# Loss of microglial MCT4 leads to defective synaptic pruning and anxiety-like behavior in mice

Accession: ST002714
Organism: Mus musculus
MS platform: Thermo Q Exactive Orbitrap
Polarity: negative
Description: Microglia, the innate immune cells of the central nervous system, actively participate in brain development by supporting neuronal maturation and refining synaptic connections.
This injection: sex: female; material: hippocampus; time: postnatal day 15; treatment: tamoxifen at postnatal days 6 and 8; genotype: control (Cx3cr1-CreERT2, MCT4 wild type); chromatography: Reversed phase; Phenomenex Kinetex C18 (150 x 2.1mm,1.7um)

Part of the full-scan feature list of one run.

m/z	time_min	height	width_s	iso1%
142.978	0.31	2.7e3	6	-
279.906	0.32	3.1e3	7	-
186.876	0.32	3.1e3	6	-
136.039	0.32	2.9e3	17	-
100.998	0.33	5.0e4	4	-
162.954	0.33	4.0e3	10	-
115.002	0.33	3.3e3	7	-
85.998	0.34	3.1e3	3	-
159.040	0.34	2.3e3	5	-
83.000	0.35	3.9e3	14	-
138.909	0.35	3.6e3	22	-
165.040	0.35	2.9e3	7	-
184.895	0.36	4.1e3	9	-
307.907	0.36	3.9e3	16	-
302.963	0.36	3.6e3	6	-
247.886	0.36	3.0e3	6	-
214.896	0.36	2.8e3	3	-
338.930	0.36	2.4e3	4	-
144.029	0.37	2.3e3	5	-
162.102	0.38	4.3e3	9	-
142.061	0.38	3.4e3	9	-
75.018	0.38	2.9e3	5	-
142.024	0.38	2.8e3	9	-
125.059	0.38	4.1e3	10	-
165.931	0.38	3.9e3	20	-
100.022	0.38	3.7e3	10	-
265.896	0.38	2.8e3	3	-
140.977	0.39	3.3e3	8	-
123.044	0.39	2.6e3	5	-
183.076	0.40	3.2e3	9	-
99.990	0.43	1.7e4	2	-
233.867	0.43	3.2e3	16	-
123.038	0.43	2.7e3	5	-
171.923	0.43	2.4e3	4	-
274.883	0.44	4.9e3	12	-
203.022	0.44	4.8e3	6	-
213.934	0.44	3.8e3	11	-
130.058	0.44	2.7e3	5	-
154.050	0.44	2.6e3	10	-
339.927	0.44	2.5e3	4	-
236.992	0.44	5.3e3	20	-
176.933	0.44	3.8e3	13	-
190.929	0.44	3.0e3	4	-
106.917	0.45	4.5e3	16	-
186.953	0.45	3.5e3	6	-
218.925	0.45	2.6e3	4	-
93.945	0.46	4.5e3	23	-
134.959	0.46	4.4e3	18	-
222.914	0.46	3.3e3	13	-
227.041	0.46	3.2e3	5	-
137.023	0.46	3.1e3	4	-
189.974	0.47	8.0e3	6	-
184.937	0.47	5.2e3	7	-
178.948	0.47	4.5e3	9	-
77.968	0.47	3.5e3	6	-
222.961	0.47	3.2e3	8	-
94.039	0.47	2.8e3	5	-
96.044	0.47	2.6e3	9	-
156.942	0.48	1.7e4	8	-
132.943	0.48	1.2e4	25	-
172.885	0.48	7.9e3	8	-
214.948	0.48	4.5e3	5	-
192.948	0.48	4.1e3	8	-
214.896	0.48	3.6e3	5	-
118.013	0.48	3.4e3	3	-
164.968	0.48	3.3e3	6	-
302.963	0.48	3.1e3	4	-
303.961	0.48	3.1e3	8	-
151.061	0.48	3.0e3	4	-
90.970	0.49	6.3e4	9	-
118.965	0.49	5.8e4	9	-
238.954	0.49	2.7e4	8	-
210.958	0.49	1.9e4	8	-
150.937	0.49	1.6e4	9	-
106.927	0.49	1.2e4	17	-
135.956	0.49	1.1e4	30	-
228.964	0.49	7.6e3	8	-
144.998	0.49	7.4e3	9	-
193.926	0.49	6.2e3	16	-
178.932	0.49	6.0e3	5	-
208.960	0.49	5.4e3	10	-
192.928	0.49	5.0e3	22	-
152.970	0.49	4.8e3	10	-
83.026	0.49	4.7e3	4	-
180.965	0.49	4.3e3	15	-
256.910	0.49	3.7e3	6	-
162.954	0.49	3.6e3	7	-
153.066	0.49	3.0e3	4	-
174.991	0.50	1.0e5	8	5
174.955	0.50	9.8e4	8	-
132.981	0.50	6.9e4	9	-
168.948	0.50	3.6e4	10	-
201.025	0.50	2.9e4	12	11
196.943	0.50	2.7e4	8	-
224.938	0.50	2.1e4	8	-
187.009	0.50	2.1e4	11	-
252.969	0.50	1.5e4	5	-
172.993	0.50	1.2e4	10	-
197.903	0.50	1.1e4	24	-
270.975	0.50	9.7e3	7	-
